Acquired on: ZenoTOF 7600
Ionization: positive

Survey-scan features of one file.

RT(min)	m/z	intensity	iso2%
6.05	877.821	2.7e2	-
6.05	785.576	2.2e2	-
6.05	1656.984	3.3e2	-
6.05	877.936	2.8e2	-
6.05	1491.187	2.3e2	-
6.05	932.746	1.7e2	-
6.06	932.620	2.6e2	-
6.06	794.052	2.2e2	-
6.06	829.276	2.1e2	-
6.07	785.683	2.9e2	-
6.07	1065.707	1.7e2	-
6.07	887.526	2.8e2	-
6.07	668.178	2.0e2	-
6.07	1491.484	5.8e2	-
6.08	829.219	1.9e2	-
6.08	1507.992	1.8e2	-
6.08	1507.892	1.8e2	-
6.08	829.109	4.1e2	-
6.08	878.000	3.9e2	-
6.08	877.699	1.8e2	-
6.08	864.954	2.5e2	-
6.09	864.705	3.4e2	-
6.09	877.877	2.7e2	-
6.09	932.622	2.2e2	-
6.09	877.822	1.9e2	-
6.09	1657.319	1.9e2	-
6.09	878.175	1.7e2	-
6.09	838.109	1.7e2	-
6.09	829.052	2.3e2	-
6.09	1507.997	2.6e2	-
6.09	1147.221	1.8e2	-
6.10	1491.286	2.6e2	-
6.10	1491.587	3.2e2	-
6.10	864.454	2.8e2	-
6.10	1491.789	2.1e2	-
6.10	1674.545	1.8e2	-
6.10	877.937	1.9e2	-
6.10	942.808	1.9e2	-
6.11	877.758	2.7e2	-
6.11	1656.986	4.2e2	-
